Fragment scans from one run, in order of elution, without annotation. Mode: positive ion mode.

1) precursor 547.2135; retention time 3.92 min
strong (>30%): 547.2126
medium (5-30%): 123.0471 137.9642 138.0693 153.0578 160.0409 199.1521 209.1285 218.0936 269.0437 271.0428 279.1167 283.1562 285.1634 287.0530 302.1389 307.1454 318.0577 338.1287 358.1552 366.1940 388.9850 409.1563 414.1048 471.2266 491.2236 503.1956 545.1579

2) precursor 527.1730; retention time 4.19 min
strong (>30%): 181.0523 185.0867
medium (5-30%): 63.9962 103.0468 127.0478 131.0215 133.0841 135.0773 137.0201 138.0341 153.0614 182.0558 191.0697 199.0653 199.0985 231.0771 233.0150 233.0817 258.8900 311.1539 319.1459 325.0293 325.0962 343.1229 351.1507 407.0555 422.1402 451.1081

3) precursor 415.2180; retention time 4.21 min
strong (>30%): 233.0798
medium (5-30%): 205.1342 233.1178 234.0838
weak (<5%): 105.0763 142.1534 160.0330 164.0053 171.0829 178.1217 182.0241 190.0625 196.0835 206.1406 207.0978 208.1082 209.1243 218.9070 223.0230 233.1422 233.9824 235.0826 247.0817 263.0805 313.0534 344.0975 345.8734 349.1641

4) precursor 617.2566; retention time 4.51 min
strong (>30%): 617.2579
medium (5-30%): 117.0542 122.0394 164.9234 175.1134 181.0588 181.1326 225.1154 232.9426 250.9374 257.0929 281.1129 313.1774 319.1897 326.2495 351.1811 353.0704 366.9401 373.0617 379.0946 400.9272 406.0702 411.2460 427.0767 505.2224 520.5916 521.5172 522.9709

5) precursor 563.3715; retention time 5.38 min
strong (>30%): 563.3776
medium (5-30%): 136.0193 146.0694 166.0690 179.1024 210.1272 250.0878 261.1180 263.1392 271.1542 289.9635 291.1630 299.1163 301.1274 303.1038 305.1838 312.2107 317.0730 320.1955 321.2172 324.1166 327.0721 333.2521 379.2145 387.2659 395.8921 397.0281 398.1498

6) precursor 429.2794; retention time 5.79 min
strong (>30%): 429.2832
medium (5-30%): 83.0591 99.0492 112.0909 143.0867 175.1134 181.0203 195.0999 195.1721 213.1115 220.1033 221.0332 224.0311 225.9811 236.1726 237.1420 240.1298 244.8782 249.2054 272.1470 281.1263 282.1471 317.1687 321.1817 331.0966 353.0686 387.2511 413.9028

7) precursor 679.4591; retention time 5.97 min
strong (>30%): 679.4598
medium (5-30%): 167.1076 184.0760 187.1361 197.1398 204.0057 219.0011 227.1953 228.1401 228.9214 244.1813 259.0913 305.1796 320.1876 349.1938 361.0683 363.1260 365.2732 371.1894 387.1945 395.1756 425.2331 431.2100 471.2557 529.0010 532.4724 583.0444 619.3124

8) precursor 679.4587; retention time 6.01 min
strong (>30%): 679.4608
medium (5-30%): 86.1079 93.0750 135.1190 147.1186 162.0918 178.1221 184.0750 203.1184 207.1059 227.1239 253.0830 271.0461 304.1878 367.1264 367.2331 408.3082 409.0637 426.1854 437.2380 441.1120 455.0563 466.3029 493.1242 582.9495 583.0119 616.4526 677.3259

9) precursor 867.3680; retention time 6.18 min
strong (>30%): 453.1658 454.1684
medium (5-30%): 213.1317 247.1259 289.1415 372.3247 374.9375 425.2053 432.3096 437.1947 451.2184 452.2676 453.0520 455.1733 466.2171 473.7543 537.3975 548.3232 555.2620 629.0078 651.3281 680.3641 713.3106 827.0079 831.0774 836.3177 862.7255 867.3574

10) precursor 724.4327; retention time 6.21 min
strong (>30%): 437.1911 438.1958
medium (5-30%): 105.0723 117.0755 123.0491 157.1021 165.1708 167.1180 175.1130 229.1261 237.1476 258.9411 292.2965 302.0831 313.2119 343.1249 359.1711 370.1107 379.6862 380.2752 432.2552 432.6893 439.1970 439.2513 457.1614 483.2021 603.0710 724.4273

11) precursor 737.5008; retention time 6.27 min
strong (>30%): 437.1880 737.4978
medium (5-30%): 96.1001 123.1220 177.0545 181.0976 215.1473 227.1417 251.1670 265.1497 310.2115 327.1581 335.7166 343.1841 438.1899 451.5011 483.1064 515.1399 524.6946 543.2098 561.3535 582.2390 618.9571 641.2747 642.2805 699.2819 703.4113 734.5537

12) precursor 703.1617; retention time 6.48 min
strong (>30%): 389.0445 407.0541
medium (5-30%): 111.0472 133.0909 136.8364 147.1161 158.1128 167.0718 184.0762 211.1395 227.1146 256.1403 285.0220 323.1648 331.1936 337.1003 387.1675 389.3296 390.0502 391.0497 399.0724 407.1197 408.0611 409.0513 433.2395 469.0708 561.0754 670.2333

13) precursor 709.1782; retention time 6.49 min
strong (>30%): 337.1057
medium (5-30%): 109.0642 163.1080 165.0916 197.0674 245.9334 250.1880 274.0945 292.0995 305.0340 311.2134 336.2156 337.1548 338.1094 339.1068 359.2163 391.0339 391.2082 392.0013 393.0764 393.2223 395.8084 399.0794 407.3162 409.0575 410.0599 611.2657 687.2352

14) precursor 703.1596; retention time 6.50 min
strong (>30%): 389.0451 407.0551
medium (5-30%): 149.0608 160.9951 189.0909 249.0855 267.0529 329.1526 359.1935 390.0481 390.1966 391.0415 407.1283 408.0603 409.0530 410.0539 425.0627 427.0707 701.3738
weak (<5%): 85.0597 192.1674 233.0027 245.1514 277.2131 285.8715 366.0030 399.0899 437.3012

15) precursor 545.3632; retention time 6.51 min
strong (>30%): 545.3653
medium (5-30%): 104.0743 109.1077 133.8349 150.1426 160.9951 162.0991 187.1117 189.0854 203.1039 212.1081 215.0234 233.0785 241.1436 282.7109 329.1634 331.1608 337.1053 337.1455 338.1031 357.2296 389.0901 390.9509 391.6862 407.0577 429.2433 489.3168 513.1335

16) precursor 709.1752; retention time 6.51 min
strong (>30%): 337.1034
medium (5-30%): 265.1837 338.1056 379.1324 395.0729 399.0695 409.0539 417.0802
weak (<5%): 128.0916 149.0583 249.0384 265.2646 271.0357 279.1593 284.9648 333.1969 337.0068 356.2084 357.1920 372.2012 392.0482 395.0231 408.0487 410.0511 413.0691 453.2551 529.1886 558.3004

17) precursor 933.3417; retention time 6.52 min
strong (>30%): 337.1011 619.2207 620.2217
medium (5-30%): 142.0895 168.0726 205.0974 274.0878 292.0993 324.7747 368.1777 391.0783 407.0472 451.0403 453.1493 465.2981 488.1259 524.9945 579.3209 604.2282 607.4820 614.1833 616.2123 617.1764 620.0993 623.2168 638.2317 706.9472 808.0909

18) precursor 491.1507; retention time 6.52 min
strong (>30%): 334.0946
medium (5-30%): 105.0397 149.0632 150.0721 273.0800 335.1002 475.1036 476.1054
weak (<5%): 49.9715 106.0505 107.0414 121.1077 197.0143 215.0275 255.1041 285.0604 289.2153 329.0192 337.1035 348.2658 371.0806 389.0895 391.0492 407.0105 409.0509 415.1068 474.2597 489.3607

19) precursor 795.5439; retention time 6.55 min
strong (>30%): 337.1043 795.5419
medium (5-30%): 81.0928 107.0540 123.0803 131.0900 134.0952 157.1174 227.1107 247.2010 283.1563 311.2000 339.1641 345.1760 353.1918 391.0973 402.0584 403.0794 437.1965 441.2542 441.9267 443.0641 478.2345 481.1428 513.8149 608.5569 704.0766 718.0279

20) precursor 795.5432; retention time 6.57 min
strong (>30%): 795.5438
medium (5-30%): 118.1017 153.0677 165.0997 182.0086 184.0766 227.0912 234.1730 244.1261 247.0762 253.1434 265.1423 278.0950 305.0069 313.1846 321.2138 335.2657 337.0972 337.1574 341.1330 402.3098 500.5864 515.3394 517.1008 605.5794 632.2482 685.0394 792.3539

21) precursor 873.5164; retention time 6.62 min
strong (>30%): 595.3292 596.3309
medium (5-30%): 149.1482 168.1190 193.0890 199.1377 268.1669 317.1401 323.1620 324.1554 335.1438 353.1584 391.2459 395.1086 424.2542 424.8972 509.2820 513.7824 520.3502 523.2927 539.2696 594.3500 597.3394 598.3380 599.3277 613.3303 683.5920 716.1155

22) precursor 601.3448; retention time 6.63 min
strong (>30%): 323.1603
medium (5-30%): 125.1038 131.0920 142.0658 143.0959 155.1128 157.0872 157.1320 197.1092 205.1203 209.1528 213.1110 227.1277 245.1546 307.1797 317.1361 324.1196 324.1584 344.9242 353.1575 365.2658 399.2445 415.2375 415.2781 466.2850 499.2607 503.2484 559.3815

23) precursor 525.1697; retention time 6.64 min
strong (>30%): 525.1702
medium (5-30%): 99.0509 107.0887 153.1312 157.0223 165.1043 177.1336 179.1473 227.0665 235.1436 239.9752 246.1078 249.1451 251.1383 261.1024 264.0745 278.1837 283.1289 301.9034 319.1889 333.0953 353.1749 381.2758 408.9665 411.1603 419.1718 449.9179 507.2919

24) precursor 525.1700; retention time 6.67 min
strong (>30%): 525.1724
medium (5-30%): 99.0865 107.0990 108.0948 113.1008 135.1256 181.1000 184.0706 199.1179 203.9972 207.0635 210.1497 227.1743 261.2169 285.2231 287.0254 287.9792 294.1104 319.1036 320.1591 323.1560 337.1636 343.1823 357.2408 365.0832 433.0529 449.3319 480.3090

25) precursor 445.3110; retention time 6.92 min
strong (>30%): 445.3135
medium (5-30%): 97.0751 111.0978 112.0825 135.0868 201.1546 225.1215 232.0577 233.0641 262.2405 281.1065 286.7840 291.0344 308.3034 308.9879 315.1824 318.6681 341.2322 359.1419 403.1875 409.3015 413.9920 419.1864 419.2179 429.2159 437.2592 442.2823 443.2779

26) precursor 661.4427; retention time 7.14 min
strong (>30%): 661.4485
medium (5-30%): 87.0530 95.0955 102.0767 127.0860 133.0934 135.0866 135.1398 144.0846 163.1159 164.9284 175.1159 184.0063 189.1732 218.1287 221.1423 229.1264 232.1330 247.2005 269.1969 291.2341 317.1188 333.0487 410.9877 451.2360 575.3527 608.3849 657.3688

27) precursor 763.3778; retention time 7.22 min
strong (>30%): 421.2336 422.2336
medium (5-30%): 89.0673 132.1046 170.1407 184.0756 185.0745 244.2469 289.0535 313.0610 317.7350 321.1420 362.1613 365.1363 366.1457 367.2228 374.8758 397.4121 418.0986 419.1870 421.3526 423.2464 426.1894 435.0868 482.2462 501.2664 595.0050 759.8418

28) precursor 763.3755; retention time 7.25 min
strong (>30%): 184.0774 365.1364 421.2345
medium (5-30%): 133.9822 135.1202 163.0751 185.0771 197.1317 242.2904 244.1536 245.1454 247.0757 296.8752 365.0951 377.2038 384.2202 411.0882 415.2175 419.1794 422.2344 423.2522 479.1080 483.3714 505.3491 523.3293 578.5418 586.3713 761.6562

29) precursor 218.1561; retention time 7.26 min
strong (>30%): 188.1098 202.1243 203.1279
medium (5-30%): 59.8861 97.9995 105.0826 106.0916 115.0584 117.0763 119.0778 129.0271 129.0768 130.0717 131.0557 132.0840 134.0996 145.0733 146.0757 147.0921 148.0749 150.9892 157.0898 160.1213 162.1626 198.0259 202.1543 204.1404 218.1551

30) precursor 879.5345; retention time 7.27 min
strong (>30%): 365.1356 366.1394
medium (5-30%): 185.0052 232.1360 237.1142 243.0957 244.1537 309.2041 318.2206 365.6766 367.8732 399.0861 439.3101 451.2520 479.3650 491.1308 534.3085 535.3301 537.3911 538.3939 637.0297 681.3026 689.6245 769.0422 858.5199 875.3005 877.4484 877.5015

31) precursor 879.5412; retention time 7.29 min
strong (>30%): 365.1353
medium (5-30%): 132.1069 163.0854 172.0858 184.0738 303.0345 366.1398 409.1805 516.8970 534.3109 537.3911 538.4052 538.4534 544.4249 563.3339
weak (<5%): 210.9088 237.1449 238.1531 295.1553 355.2307 371.0448 388.2209 399.2691 436.9553 535.3029 799.6217 820.3218 844.2757

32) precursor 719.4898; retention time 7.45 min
strong (>30%): 719.4861
medium (5-30%): 86.1043 117.0972 121.0379 135.1236 149.1338 156.0527 184.0710 189.1099 197.0514 204.0771 231.2042 232.0846 241.1441 265.1712 299.0750 307.1872 328.9729 365.2989 416.2433 444.2739 474.8019 478.2734 576.5533 577.5721 588.8196 680.4833 690.9148

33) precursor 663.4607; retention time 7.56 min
strong (>30%): 663.4647
medium (5-30%): 112.0844 139.1176 148.1184 151.1235 179.1076 191.1440 207.0610 222.1011 234.0935 237.1539 257.1532 264.2332 273.1576 285.1061 293.1708 294.9433 322.2402 391.2581 397.0871 434.2209 441.3289 466.2039 607.3456 609.2872 643.4880 657.4196 661.4319

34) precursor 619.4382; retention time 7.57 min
strong (>30%): 619.4348
medium (5-30%): 121.1057 137.1319 153.0601 155.0338 229.1594 270.0324 274.1013 284.1772 289.2529 295.2063 302.9443 309.1586 315.1915 318.1107 345.2015 366.0416 367.1986 375.1375 377.2349 413.9670 429.1615 504.2616 511.2043 540.0085 545.1343 587.2961 616.1760

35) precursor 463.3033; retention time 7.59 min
strong (>30%): 463.2983
medium (5-30%): 121.1058 135.0798 139.0779 171.0626 175.1608 185.1353 186.0858 191.0948 201.1150 207.0355 207.1413 209.8738 217.1114 227.1810 229.1025 241.1535 246.0211 260.1811 302.7337 336.1470 337.1537 354.2985 359.2397 361.1788 397.9159 405.3015 435.2618

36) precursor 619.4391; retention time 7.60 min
strong (>30%): 619.4400
medium (5-30%): 131.0718 134.1113 144.0674 157.1050 161.0964 168.0421 175.1187 181.0310 198.9783 214.0818 215.0572 233.1520 283.2433 323.2584 324.2599 326.2065 329.1859 359.0551 359.1869 365.2020 449.1815 481.3435 569.3326 616.1693 616.4975 617.3616 617.4423

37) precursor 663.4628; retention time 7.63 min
strong (>30%): 663.4618
medium (5-30%): 99.0491 123.0913 129.0972 136.0689 142.9440 177.1155 187.1121 198.0093 240.2098 253.0673 265.1422 277.1178 279.1765 305.0831 350.1909 352.2361 359.2169 366.1941 387.2464 421.3080 455.3917 559.1945 565.5773 588.0195 608.3608 661.4529 661.8723

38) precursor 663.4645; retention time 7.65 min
strong (>30%): 663.4644
medium (5-30%): 134.0884 154.0851 184.0738 194.1267 201.0813 203.1499 210.1188 215.1448 247.1637 292.2361 337.0996 337.1283 357.1443 365.1490 368.9574 401.1027 407.2370 433.1537 454.3618 477.1487 480.2105 496.8177 567.2242 624.3557 641.1263 659.4713 661.3410

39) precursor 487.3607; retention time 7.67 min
strong (>30%): 487.3618
medium (5-30%): 82.0677 85.0728 87.0717 105.0767 137.1391 161.1369 173.1436 181.1274 188.2069 203.1811 215.0923 259.9921 281.2632 283.1030 327.2450 367.2260 377.2144 397.1671 401.1664 417.2137 450.2315 485.3483
weak (<5%): 93.0790 305.9763 332.9005 375.2036 461.2307

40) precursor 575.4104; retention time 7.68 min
strong (>30%): 575.4124
medium (5-30%): 83.0573 149.0659 165.0995 177.1181 179.1344 181.1299 188.1113 196.0812 221.1188 242.9471 248.2084 277.2117 279.1499 289.1348 295.1758 301.1723 335.1381 347.1953 396.9607 430.2044 441.8723 455.2304 459.2771 475.1183 491.3383 517.3536 573.3997

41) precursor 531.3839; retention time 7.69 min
strong (>30%): 531.3863
medium (5-30%): 81.0445 89.0130 117.0413 123.1221 143.0203 144.0202 145.0191 171.1120 173.1016 183.1042 217.1582 225.1660 229.1295 242.2907 248.9637 331.2086 335.2000 335.2582 358.2267 397.1390 412.3027 436.1662 457.1793 465.0162 483.2816 496.2830 499.3282

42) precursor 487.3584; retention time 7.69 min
strong (>30%): 487.3565
medium (5-30%): 123.0891 137.1437 162.1273 188.9410 203.1752 223.1749 268.0209 279.1533 285.1903 297.0160 307.1942 321.2101 348.0292 358.2305 363.1913 371.1635 375.2418 385.1720 386.1791 397.2420 397.3014 412.3229 456.2065 466.8441 469.2653 485.2260 485.3596

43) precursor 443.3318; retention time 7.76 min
strong (>30%): 443.3355
medium (5-30%): 102.9584 121.0723 125.0642 136.9391 142.9547 145.0600 162.1352 165.0973 165.1739 167.0697 190.1278 190.8094 191.1253 205.1381 207.1073 229.1419 242.1922 252.1263 321.2070 322.8872 325.2382 365.2557 383.2634 385.1792 399.2261 423.8218 441.3217

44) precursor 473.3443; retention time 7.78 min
strong (>30%): 473.3463
medium (5-30%): 104.0584 125.0975 132.0957 160.0311 185.0814 189.0533 190.1153 193.1227 195.1001 202.0409 202.2444 204.0803 223.0684 231.0505 245.0340 252.1577 274.8330 287.1545 299.1443 313.2305 360.2882 381.0133 386.2461 402.3459 405.1579 456.3090 471.2878

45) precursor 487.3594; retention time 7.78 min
strong (>30%): 487.3590
medium (5-30%): 109.1081 119.0867 128.0763 157.0952 168.1196 171.0342 177.0898 189.1299 190.1043 240.2409 245.1305 257.1665 274.1186 285.1806 329.1935 331.2018 371.1609 375.1884 428.2529 431.2405 445.2725 455.3117
weak (<5%): 154.0506 246.1181 301.1830 358.0956 375.2384

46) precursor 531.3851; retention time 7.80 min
strong (>30%): 531.3848
medium (5-30%): 115.0309 123.1244 143.0235 182.0649 199.9497 217.1279 280.1574 343.2179 365.1738 431.6697 503.0490 516.4140
weak (<5%): 105.0013 116.0286 146.0959 161.0284 189.1106 190.1700 198.0849 235.1566 236.8361 264.1464 303.0555 386.1638 414.2064 450.8179 473.8456

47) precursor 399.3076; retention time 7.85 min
strong (>30%): 399.3064
medium (5-30%): 97.0358 97.0749 99.0154 101.0711 121.1035 146.0861 147.0511 149.0610 158.9714 175.1527 184.0683 208.1436 217.1170 220.9236 225.1629 229.9998 251.0631 288.0911 296.2971 341.2596 376.0352 397.2509 397.3130
weak (<5%): 237.2183 342.2238

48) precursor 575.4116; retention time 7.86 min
strong (>30%): 575.4113
weak (<5%): 98.9265 106.0548 125.0639 142.9606 190.1725 192.0218 243.1485 272.0910 273.0657 277.1514 280.8929 297.2459 322.1939 335.8771 354.7699 371.7112 372.1712 379.2337 415.2381 430.0393 434.2791 441.1287 450.7878 460.1890 518.7695 569.1329 573.3567

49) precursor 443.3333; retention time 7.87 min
strong (>30%): 443.3344
medium (5-30%): 107.0026 151.1529 152.1592 168.0729 180.1360 194.1225 211.0964 231.0864 237.1663 265.0126 294.1861 387.3322
weak (<5%): 107.0642 123.0824 125.8476 142.1632 145.1076 176.0905 179.1104 191.1853 195.1192 309.2776 345.2422 359.1942 385.1757 385.2888 412.6700

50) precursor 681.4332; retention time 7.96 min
strong (>30%): 325.1989 376.2454 681.4331
medium (5-30%): 107.0582 119.0931 125.1019 135.0152 135.0845 149.1437 242.2780 261.2210 303.1386 326.2150 327.1982 377.2489 378.2458 385.1684 391.1132 413.2742 414.3116 445.2350 475.0017 535.1470 537.3981 589.2786 628.4801 664.3143 678.4891

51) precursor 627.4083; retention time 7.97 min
strong (>30%): 325.1991
medium (5-30%): 51.9235 87.0550 124.9374 133.0913 133.1073 139.0451 143.0939 147.0682 149.0976 157.1424 208.1095 221.1220 249.1678 264.2659 272.2356 292.2021 317.1794 326.1961 337.2122 355.1935 359.3001 360.2314 373.4344 376.2554 397.1789 445.2554 455.1035

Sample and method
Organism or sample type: Mus musculus
Instrument: maXis
Sex: female
Extract: ethanol-water (9:1)
Method: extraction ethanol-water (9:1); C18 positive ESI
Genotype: germ free
Health: healthy
Project: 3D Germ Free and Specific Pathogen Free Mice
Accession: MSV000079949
